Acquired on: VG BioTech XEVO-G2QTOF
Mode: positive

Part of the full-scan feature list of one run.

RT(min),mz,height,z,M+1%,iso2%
11.64,289.137,2.8e2,-,-,-
11.64,289.147,3.4e2,-,-,-
11.64,115.087,2.8e2,-,-,-
11.65,207.160,2.7e2,-,-,-
11.65,174.129,5.3e2,-,-,-
11.65,415.283,2.7e2,-,-,-
11.65,233.079,5.9e2,-,-,-
11.65,215.125,5.8e2,-,-,-
11.65,182.191,5.5e2,-,-,-
11.65,217.105,3.8e2,-,-,-
11.66,187.127,3.4e2,-,-,-
11.67,229.143,5.9e2,-,-,-
11.67,170.094,4.2e2,-,-,-
11.67,158.097,3.6e2,-,-,-
11.67,249.208,3.5e2,-,-,-
11.67,173.076,2.9e2,-,-,-
11.67,139.914,2.7e2,-,-,-
11.68,289.143,4.3e2,-,-,-
11.68,415.279,3.5e2,-,-,-
11.68,432.242,4.1e2,-,-,-
11.68,393.285,3.4e2,-,-,-
11.68,113.133,2.8e2,-,-,-
11.68,289.146,5.1e2,-,-,-
11.68,215.127,4.3e2,-,-,-
11.68,432.237,3.7e2,-,-,-
11.68,804.540,3.5e2,-,-,-
11.69,261.149,4.1e2,-,-,-
11.69,196.063,2.8e2,-,-,-
11.69,234.017,3.3e2,-,-,-
11.69,415.279,4.0e2,-,-,-
11.70,422.323,4.9e2,-,-,-
11.70,804.531,3.0e2,-,-,-
11.70,432.254,2.8e2,-,-,-
11.70,249.205,2.9e2,-,-,-
11.71,174.127,4.7e2,-,-,-
11.71,170.099,4.3e2,-,-,-
11.71,231.100,2.9e2,-,-,-
11.71,229.138,3.3e2,-,-,-
11.71,196.065,3.0e2,-,-,-
11.72,182.189,3.9e2,-,-,-
11.72,249.206,3.2e2,-,-,-
11.72,503.332,2.8e2,-,-,-
11.72,215.131,2.8e2,-,-,-
11.72,414.265,4.5e2,-,-,-
11.72,402.354,3.3e2,-,-,-
11.72,411.265,3.0e2,-,-,-
11.72,103.956,3.3e2,-,-,-
11.72,783.582,2.6e2,-,-,-
11.73,289.138,3.4e2,-,-,-
11.73,102.127,3.1e2,-,-,-
11.73,234.021,4.9e2,-,-,-
11.73,259.191,2.9e2,-,-,-
11.73,129.054,3.5e2,-,-,-
11.73,147.065,3.3e2,-,-,-
11.73,229.142,4.6e2,-,-,-
11.73,249.211,3.5e2,-,-,-
11.74,233.083,3.6e2,-,-,-
11.74,368.305,3.4e2,-,-,-
11.74,402.358,5.2e2,-,-,-
11.74,139.914,3.0e2,-,-,-
11.74,187.127,3.4e2,-,-,-
11.75,171.148,4.1e2,-,-,-
11.75,115.086,3.0e2,-,-,-
11.76,422.323,2.6e2,-,-,-
11.76,375.226,3.7e2,-,-,-
11.76,249.206,3.7e2,-,-,-
11.76,158.097,3.5e2,-,-,-
11.76,289.141,3.8e2,-,-,-
11.76,173.079,2.8e2,-,-,-
11.76,139.918,2.6e2,-,-,-
11.77,104.106,3.4e2,-,-,-
11.77,130.159,2.9e2,-,-,-
11.77,368.298,3.4e2,-,-,-
11.77,354.279,3.4e2,-,-,-
11.77,547.360,2.7e2,-,-,-
11.78,158.099,2.8e2,-,-,-
11.78,785.449,2.6e2,-,-,-
11.78,103.959,2.8e2,-,-,-
11.79,174.126,4.7e2,-,-,-
11.79,102.127,3.2e2,-,-,-
11.79,354.285,3.0e2,-,-,-
11.79,765.511,2.8e2,-,-,-
11.79,393.298,5.9e2,-,-,-
11.80,170.097,5.1e2,-,-,-
11.80,231.103,3.5e2,-,-,-
11.80,112.089,3.1e2,-,-,-
11.80,182.190,4.3e2,-,-,-
11.80,115.089,3.1e2,-,-,-
11.80,229.141,5.3e2,-,-,-
11.80,368.304,3.7e2,-,-,-
11.81,359.241,3.1e2,-,-,-
11.81,139.914,2.8e2,-,-,-
11.81,459.314,2.8e2,-,-,-
11.81,231.100,3.1e2,-,-,-
11.81,102.126,2.7e2,-,-,-
11.82,249.207,5.9e2,-,-,-
11.82,187.124,3.5e2,-,-,-
11.82,368.309,2.6e2,-,-,-
11.82,289.143,3.9e2,-,-,-
11.82,354.285,3.1e2,-,-,-
11.83,158.098,3.1e2,-,-,-
11.83,170.095,4.4e2,-,-,-
11.83,368.297,2.7e2,-,-,-
11.83,233.077,3.6e2,-,-,-
11.83,207.159,2.6e2,-,-,-
11.84,234.019,4.6e2,-,-,-
11.84,187.127,3.1e2,-,-,-
11.84,249.203,2.6e2,-,-,-
11.84,196.064,3.7e2,-,-,-
11.84,354.289,3.0e2,-,-,-
11.84,217.105,4.7e2,-,-,-
11.84,233.080,5.2e2,-,-,-
11.84,393.294,2.8e2,-,-,-
11.84,102.129,2.6e2,-,-,-
11.85,182.187,2.7e2,-,-,-
11.85,104.107,4.2e2,-,-,-
11.85,196.065,2.9e2,-,-,-
11.85,112.087,4.8e2,-,-,-
11.85,368.302,3.2e2,-,-,-
11.85,182.195,3.0e2,-,-,-
11.85,199.179,2.7e2,-,-,-
11.86,207.159,3.2e2,-,-,-
11.86,409.270,2.9e2,-,-,-
11.86,174.128,5.4e2,-,-,-
11.87,391.282,3.1e2,1,38,-
11.87,289.141,4.0e2,-,-,-
11.87,231.097,2.8e2,-,-,-
11.88,429.243,4.2e2,-,-,-
11.88,273.173,5.2e2,-,-,-
11.88,215.133,3.6e2,-,-,-
11.88,174.126,4.0e2,-,-,-
11.88,233.077,3.9e2,-,-,-
11.89,429.235,5.0e2,-,-,-
11.89,158.099,2.8e2,-,-,-
11.89,196.061,2.6e2,-,-,-
11.89,207.160,3.9e2,-,-,-
11.89,217.107,3.7e2,-,-,-
11.89,391.282,3.5e2,-,-,-
11.90,215.127,6.3e2,-,-,-
11.90,170.097,5.0e2,-,-,-
11.90,196.065,3.8e2,-,-,-
11.90,231.100,3.6e2,-,-,-
11.90,102.126,3.6e2,-,-,-
11.91,289.143,5.3e2,-,-,-
11.91,429.243,4.6e2,-,-,-
11.91,233.081,4.4e2,-,-,-
11.91,158.096,3.7e2,-,-,-
11.91,171.151,4.4e2,-,-,-
11.92,368.297,3.4e2,-,-,-
11.92,419.314,3.9e2,-,-,-
11.92,289.147,3.7e2,-,-,-
11.93,182.189,5.2e2,-,-,-
11.93,234.022,4.5e2,-,-,-
11.94,338.340,3.7e2,-,-,-
11.94,234.017,4.3e2,-,-,-
11.94,422.303,2.9e2,-,-,-
11.95,215.127,5.8e2,-,-,-
11.95,217.103,4.1e2,-,-,-
11.95,249.206,3.6e2,-,-,-
11.95,139.916,2.9e2,-,-,-
11.95,375.213,5.8e2,-,-,-
11.95,503.334,2.6e2,-,-,-
11.95,231.102,2.7e2,-,-,-
11.96,182.192,3.9e2,-,-,-
11.96,187.127,3.4e2,-,-,-
11.96,413.267,3.3e2,-,-,-
11.96,158.098,2.6e2,-,-,-
11.96,289.138,3.6e2,-,-,-
11.96,233.082,3.1e2,-,-,-
11.96,173.079,2.7e2,-,-,-
11.96,196.063,2.7e2,-,-,-
11.97,170.094,3.8e2,-,-,-
11.97,458.270,3.5e2,-,-,-
11.97,217.107,3.1e2,-,-,-
11.97,130.159,2.7e2,-,-,-
11.97,280.253,3.0e2,-,-,-
11.97,207.161,2.7e2,-,-,-
11.97,391.280,3.1e2,-,-,-
11.98,158.097,3.2e2,-,-,-
11.98,289.142,3.6e2,-,-,-
11.98,375.215,5.9e2,-,-,-
11.98,217.104,4.4e2,-,-,-
11.98,354.284,4.0e2,-,-,-
11.98,338.343,3.7e2,-,-,-
11.99,231.098,3.3e2,-,-,-
11.99,251.187,2.6e2,-,-,-
11.99,429.240,5.3e2,-,-,-
11.99,215.124,5.3e2,-,-,-
11.99,249.205,4.6e2,-,-,-
11.99,232.015,3.6e2,-,-,-
11.99,368.308,3.3e2,-,-,-
12.00,419.316,5.9e2,1,36,-
12.00,249.209,4.0e2,-,-,-
12.00,231.100,3.0e2,-,-,-
12.00,234.017,4.8e2,-,-,-
12.00,368.302,4.1e2,-,-,-
12.00,429.244,3.7e2,-,-,-
12.00,115.088,3.6e2,-,-,-
12.00,158.094,3.2e2,-,-,-
12.00,277.110,2.7e2,-,-,-
12.01,104.108,3.0e2,-,-,-
12.01,391.287,3.9e2,-,-,-
12.01,229.138,3.1e2,-,-,-
12.01,233.082,4.7e2,-,-,-
12.01,182.192,5.6e2,-,-,-
12.01,171.149,5.2e2,-,-,-
12.01,233.078,4.8e2,-,-,-
12.01,130.162,3.2e2,-,-,-
12.01,182.188,5.6e2,-,-,-
12.01,236.168,3.0e2,-,-,-
12.02,170.096,4.0e2,-,-,-
12.02,195.121,2.9e2,-,-,-
12.02,429.239,3.7e2,-,-,-
12.02,207.159,2.7e2,-,-,-
12.02,187.123,2.7e2,-,-,-
12.03,130.159,4.5e2,-,-,-
12.03,249.208,2.8e2,-,-,-
12.03,158.098,3.6e2,-,-,-
12.03,359.245,3.2e2,-,-,-
12.04,196.063,3.0e2,-,-,-
12.04,287.172,2.8e2,-,-,-
12.04,457.266,4.7e2,-,-,-
12.04,170.095,3.4e2,-,-,-
12.04,158.096,2.9e2,-,-,-
12.04,429.241,4.6e2,-,-,-
12.04,231.098,4.1e2,-,-,-
12.05,228.197,4.3e2,-,-,-
12.05,340.346,2.7e2,-,-,-
12.05,174.129,5.2e2,1,21,-
12.05,207.159,2.9e2,-,-,-
12.05,340.354,2.6e2,-,-,-
12.06,391.285,3.6e2,-,-,-
12.06,215.130,3.2e2,-,-,-
12.06,250.179,3.2e2,-,-,-
12.06,234.015,3.4e2,-,-,-
12.06,422.302,3.1e2,-,-,-
12.06,173.077,3.0e2,-,-,-
12.06,171.150,4.2e2,-,-,-
12.06,158.097,4.1e2,-,-,-
12.06,289.142,4.0e2,-,-,-
12.06,266.153,3.9e2,-,-,-
12.06,368.298,2.8e2,-,-,-
12.07,231.102,3.8e2,-,-,-
12.07,139.914,3.8e2,-,-,-
12.07,228.195,3.2e2,-,-,-
12.07,102.128,2.9e2,-,-,-
12.07,182.188,4.4e2,-,-,-
12.07,359.238,3.5e2,-,-,-
12.07,354.283,2.8e2,-,-,-
12.07,234.017,3.3e2,-,-,-
12.07,391.279,2.6e2,-,-,-
12.07,340.353,3.6e2,-,-,-
12.07,130.159,3.4e2,-,-,-
12.07,207.157,3.0e2,-,-,-
12.08,289.140,3.3e2,-,-,-
12.08,413.267,2.7e2,-,-,-
12.08,170.096,4.7e2,-,-,-
12.08,368.298,2.9e2,-,-,-
12.09,233.078,5.1e2,-,-,-
12.09,102.127,2.6e2,-,-,-
12.09,229.141,6.0e2,-,-,-
12.09,413.271,2.6e2,-,-,-
12.10,233.083,4.3e2,-,-,-
12.10,354.288,3.3e2,-,-,-
12.11,482.398,2.8e2,-,-,-
12.11,207.156,3.0e2,-,-,-
12.11,158.094,2.9e2,-,-,-
12.11,130.161,2.9e2,-,-,-
12.11,289.144,3.9e2,-,-,-
12.11,187.126,3.1e2,-,-,-
12.11,249.203,3.0e2,-,-,-
12.11,171.146,2.6e2,-,-,-
12.11,339.344,5.7e2,-,-,-
12.11,231.097,3.1e2,-,-,-
12.11,146.985,2.7e2,-,-,-
12.12,217.106,5.6e2,-,-,-
12.12,233.080,4.0e2,-,-,-
12.12,459.305,2.9e2,-,-,-
12.12,391.283,3.6e2,-,-,-
12.13,174.128,5.3e2,-,-,-
12.13,249.208,3.9e2,-,-,-
12.13,173.079,3.0e2,-,-,-
12.13,354.283,2.9e2,-,-,-
12.13,104.107,4.3e2,-,-,-
12.13,215.128,5.3e2,-,-,-
12.13,289.139,4.6e2,-,-,-
12.13,234.016,3.6e2,-,-,-
12.13,236.166,2.8e2,-,-,-
12.14,251.186,2.7e2,-,-,-
12.14,368.302,3.1e2,-,-,-
12.15,684.204,2.9e2,-,-,-
12.15,429.248,2.9e2,-,-,-
12.15,339.343,4.3e2,-,-,-
12.15,289.143,3.5e2,-,-,-
12.15,339.348,3.8e2,-,-,-
12.16,231.105,2.7e2,-,-,-
12.16,158.096,3.4e2,-,-,-
12.16,422.308,3.0e2,-,-,-
12.16,699.208,2.7e2,-,-,-
12.16,698.214,3.7e2,-,-,-
12.16,149.023,3.0e2,-,-,-
12.16,234.021,4.7e2,-,-,-
12.16,289.137,3.3e2,-,-,-
12.17,684.197,4.1e2,-,-,-
12.17,706.135,3.4e2,-,-,-
12.17,249.210,2.8e2,-,-,-
12.17,102.128,3.9e2,-,-,-
12.17,233.080,3.7e2,-,-,-
12.18,698.219,3.4e2,1,67,-
12.18,187.127,2.7e2,-,-,-
12.18,289.142,4.2e2,-,-,-
12.18,231.100,4.0e2,-,-,-
12.18,705.132,3.9e2,-,-,-
12.18,158.096,3.1e2,-,-,-
12.18,173.081,3.0e2,-,-,-
12.18,375.213,6.2e2,-,-,-
12.18,249.204,4.2e2,-,-,-
12.18,371.257,2.8e2,-,-,-
12.19,234.017,3.9e2,-,-,-
12.19,368.306,4.1e2,-,-,-
12.19,215.123,5.4e2,-,-,-
12.19,130.159,3.0e2,-,-,-
12.19,232.015,2.8e2,-,-,-
12.19,182.190,4.9e2,-,-,-
12.19,236.030,2.8e2,-,-,-
12.20,249.207,3.9e2,-,-,-
12.20,339.347,2.9e2,-,-,-
12.20,354.283,2.8e2,-,-,-
12.20,359.241,5.2e2,-,-,-
12.20,429.236,5.3e2,1,24,-
12.20,122.925,2.8e2,-,-,-
12.21,173.080,3.0e2,-,-,-
12.21,409.265,2.7e2,-,-,-
12.21,182.194,3.9e2,-,-,-
12.22,229.142,6.1e2,-,-,-
12.22,391.283,3.2e2,-,-,-
12.22,171.149,4.3e2,-,-,-
12.22,245.120,4.4e2,-,-,-
12.22,368.300,4.2e2,-,-,-
12.22,289.145,3.5e2,-,-,-
12.23,233.080,5.3e2,-,-,-
12.24,338.341,4.1e2,-,-,-
12.24,245.112,5.9e2,-,-,-
12.24,289.139,3.6e2,-,-,-
12.25,112.087,3.9e2,-,-,-
12.27,327.194,2.6e2,-,-,-
12.27,245.115,6.1e2,-,-,-
12.28,233.078,4.3e2,-,-,-
12.28,262.177,2.7e2,-,-,-
12.29,130.158,3.1e2,-,-,-
12.29,233.079,6.0e2,-,-,-
12.29,170.096,5.3e2,-,-,-
12.29,234.017,4.0e2,-,-,-
12.29,215.134,2.7e2,-,-,-
12.29,182.190,4.9e2,-,-,-
12.30,415.280,2.8e2,-,-,-
12.30,217.103,5.5e2,-,-,-
12.31,289.142,3.9e2,-,-,-
12.31,369.310,2.6e2,-,-,-
12.31,368.303,3.7e2,-,-,-
12.31,391.280,3.4e2,-,-,-
12.32,215.128,5.6e2,-,-,-
12.32,158.097,3.5e2,-,-,-
12.32,187.124,3.0e2,-,-,-
12.32,217.104,5.3e2,-,-,-
12.32,249.207,4.1e2,-,-,-
12.32,182.194,4.0e2,-,-,-
12.32,112.087,3.4e2,-,-,-
12.32,272.192,3.0e2,-,-,-
12.33,231.096,3.1e2,-,-,-
12.33,624.215,2.8e2,-,-,-
12.33,632.114,2.7e2,-,-,-
12.33,196.065,2.7e2,-,-,-
12.33,245.112,4.1e2,-,-,-
12.33,104.106,3.8e2,-,-,-
12.33,632.101,3.0e2,-,-,-
12.34,245.122,3.4e2,-,-,-
12.34,359.240,3.0e2,-,-,-
12.34,231.100,3.0e2,-,-,-
12.34,232.014,2.7e2,-,-,-
12.34,375.213,6.3e2,-,-,-
12.34,173.078,2.8e2,-,-,-
12.34,338.339,2.7e2,-,-,-
12.35,626.196,2.7e2,-,-,-
12.35,207.160,3.5e2,-,-,-
12.35,611.181,5.8e2,-,-,-
12.35,115.086,2.9e2,-,-,-
12.36,187.128,2.6e2,-,-,-
12.36,612.179,5.2e2,1,50,22
12.36,633.114,5.4e2,-,-,-
12.36,158.100,3.1e2,-,-,-
12.36,130.158,3.0e2,-,-,-
12.37,612.189,5.0e2,-,-,-
12.37,217.102,3.4e2,-,-,-
12.37,234.022,3.0e2,-,-,-
12.37,245.115,5.9e2,-,-,-
12.37,217.105,4.6e2,-,-,-
12.37,626.196,4.1e2,-,-,-
12.37,633.125,3.3e2,-,-,-
12.37,190.988,2.6e2,-,-,-
